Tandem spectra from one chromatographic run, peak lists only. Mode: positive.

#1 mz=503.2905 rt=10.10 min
457.2809 999
501.3388 949
399.2400 661
458.2677 474
469.3357 474
168.0762 457
191.0317 457
349.1933 457
364.9466 457
162.9958 406
500.2932 373
439.1673 356
448.0086 322
501.3068 322
501.7748 322
221.0731 305
301.9780 305
460.1859 305
357.1914 288
500.9648 288

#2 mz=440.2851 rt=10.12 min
438.5032 999
98.9829 57
158.9641 56
438.2949 53
438.4008 53
187.1133 51
415.1099 50
438.1909 47
87.0421 45
216.2600 45
401.0018 42
227.1967 39
261.1671 39
85.0998 38
343.1965 38
438.2440 35
90.9776 33
173.0231 30
273.0998 29
379.2385 29
319.1830 27
381.1482 27

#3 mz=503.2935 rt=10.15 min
457.2806 999
501.3820 653
479.7578 326
501.3458 316
501.3000 297
333.0382 287
353.2216 277
416.3422 277
327.2208 227
382.0063 227
446.2678 208
357.1889 198
447.2590 198
501.2195 198
415.2307 188
500.3459 168

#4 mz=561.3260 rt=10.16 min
561.3248 999
559.3839 813
559.5124 217
310.3115 75
495.2942 63
559.3273 61
461.3255 57
486.3748 55
559.2778 55
183.0520 52
176.0147 50
515.3107 46
226.9546 42
190.9761 38
513.3491 38
87.0487 35
356.1559 35
390.8870 35
181.1236 33
559.5851 33
445.9733 30
518.3241 30

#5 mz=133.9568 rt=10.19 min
123.9643 999
124.9716 72

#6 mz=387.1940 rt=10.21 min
387.1996 999
385.2904 263
385.2532 184
133.0552 63
82.9420 54
341.0731 54
168.0350 52
211.0909 52
158.9620 46
159.1172 46
220.9660 46
233.0709 46
344.2147 42
342.2057 38
385.3454 38
138.1049 35

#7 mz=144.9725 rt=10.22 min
121.9663 999
131.9624 410
123.9656 32
133.9612 20

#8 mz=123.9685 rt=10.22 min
123.9655 999
115.9633 61

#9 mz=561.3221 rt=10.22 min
559.3825 999
561.3204 681
559.5131 336
310.3090 85
515.3174 79
330.8466 73
445.2604 62
88.0494 60
327.3327 58
327.3626 56
399.2361 52
501.3770 52
542.9877 48
152.0825 46
177.0547 46
458.2815 46
490.3474 46
516.3248 46
391.3049 44
478.5103 42
516.2457 42
519.2482 42

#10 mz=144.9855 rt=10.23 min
121.9663 999
144.9828 378
131.9616 369

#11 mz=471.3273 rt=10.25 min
471.3281 999
468.5431 165
468.4273 139
245.0369 98
137.1365 86
333.1995 72
80.9482 69
144.1109 62
236.9934 60
334.0705 60
383.3015 60
408.2790 60
182.9735 57
469.4259 57
369.2074 50
313.1638 48
433.0019 46
180.1399 43
291.2901 43
450.2056 38

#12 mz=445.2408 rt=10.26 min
445.2420 999
443.3343 487
399.2389 188
443.2963 142
425.3543 84
167.1333 69
402.1597 60
400.2475 53
294.1699 49
442.2978 44
400.3537 40

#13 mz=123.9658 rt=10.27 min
124.0879 999
123.9644 744
123.0794 67
122.9695 61

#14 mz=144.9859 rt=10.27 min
121.9667 999
131.9624 394
144.9824 297

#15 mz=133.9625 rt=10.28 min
123.9642 999
133.9598 345
122.9690 114
110.0143 104
105.9590 85
121.9647 85
105.0407 60
124.9752 54

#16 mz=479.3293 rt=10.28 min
124.9380 999
98.9835 871
311.1355 850
444.4718 744
341.1998 723
418.3697 701
240.9691 659
321.2233 617
364.2274 531
85.1025 468
290.0539 468
373.1432 468
436.9768 468
476.4158 468
90.9771 446
193.0485 446
433.2939 446
252.8732 382
256.3016 382
477.3377 382
233.2349 340

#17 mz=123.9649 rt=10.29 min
123.9655 999
124.0871 829
122.9709 72
123.9435 64
123.0972 28

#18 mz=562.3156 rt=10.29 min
559.3853 999
560.3863 704
559.5118 326
515.3129 301
310.3113 230
560.5133 153
282.2816 136
545.4849 113
560.3167 105
397.1435 102
139.1168 99
281.3003 91
519.2747 91
111.1182 88
189.1621 88
200.1730 88
397.2046 85
199.1366 82
537.8655 82
546.3834 79
82.9450 77
265.2514 77

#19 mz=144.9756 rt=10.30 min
121.9664 999
131.9619 427

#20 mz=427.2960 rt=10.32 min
90.9771 999
310.8784 536
190.9675 512
425.0592 512
425.2242 512
389.0903 463
424.5036 463
226.9570 438
308.1360 438
425.4012 438
290.9475 414
407.3372 414

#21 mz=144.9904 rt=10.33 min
121.9665 999
131.9622 350
123.9657 30

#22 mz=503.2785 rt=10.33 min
503.2858 999
457.2786 202
501.3592 164
501.4153 45
501.4442 43
400.7981 40
364.9871 38
458.2815 38
432.8933 37
486.1751 37
377.2364 35
416.2322 35
365.0213 33
497.3175 33
258.9611 30
447.3000 30
451.2485 30
501.5160 30

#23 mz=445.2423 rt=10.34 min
445.2375 999
400.2349 217
443.3339 152
399.2445 95
353.2339 74
442.2161 68
404.9919 65
245.0292 57
443.2866 41
81.0651 32
402.9896 32
284.9128 29
341.1948 29

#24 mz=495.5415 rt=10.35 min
181.9532 999
393.1846 969
489.7856 969
175.1519 940
493.2912 940
216.9190 881
425.1185 881
87.0443 764
187.0207 764
329.2411 734
158.9666 705
277.8160 705
286.9955 705
254.0434 676
492.9964 676
361.0472 646
447.0602 646
471.7659 646
224.9745 617
376.2670 587
461.2349 558
492.5552 558

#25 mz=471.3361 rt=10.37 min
471.3300 999
468.5413 313
238.2536 84
142.1771 81
469.3022 81
223.0888 78
468.3933 67
302.9622 64
427.9981 64
122.0595 62
197.0299 62
277.0705 62
107.9730 59
233.1235 59
350.2321 56
469.4001 53
410.1177 50
467.5288 50

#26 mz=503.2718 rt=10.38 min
457.2893 999
501.3265 768
340.8588 461
399.2362 450
429.2236 340
107.9654 318
456.3908 318
386.0493 252
437.1876 231
458.2746 231
400.2404 220
501.3804 209
449.1956 198
281.0296 187
459.2695 187
439.1596 176
500.4726 176

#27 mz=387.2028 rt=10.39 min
387.2013 999
385.2581 257
385.2975 121
341.2048 106
317.0616 80
323.9473 54
384.2870 52
284.2940 47

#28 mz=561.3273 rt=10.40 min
561.3234 999
559.3817 643
559.5232 323
515.3251 71
282.2846 63
411.2690 58
241.1063 49
310.3171 47
457.2727 46
516.3535 44
558.4724 40
559.4706 40
158.9648 39
521.2421 35
311.1117 33
558.8712 33
409.7521 32
497.5081 29
557.2880 29
559.6638 26
513.3734 25
340.1551 24

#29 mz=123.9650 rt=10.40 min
123.9644 999
121.9646 63

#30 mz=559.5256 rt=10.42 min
559.5216 999
87.0448 126
515.3231 86
458.2711 75
435.9699 72
158.9650 61
435.5037 61
513.3813 61
516.3016 61
246.1105 58
543.0295 58
203.1207 56
557.4138 56
223.0565 51
514.3904 51
556.4320 51
242.2846 49
193.1254 47
513.3125 47
339.1347 42
508.9393 40
457.2576 37

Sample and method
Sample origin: Homo sapiens
Acquired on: maXis impact HD
Sample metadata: extract: 90% ethanol-water; method: reverse-phase C18 LC-MS, maXis Impact HD qTOF; material: stool (fecal swab)
Study: American Gut Phase 1 - Metabolomics
MassIVE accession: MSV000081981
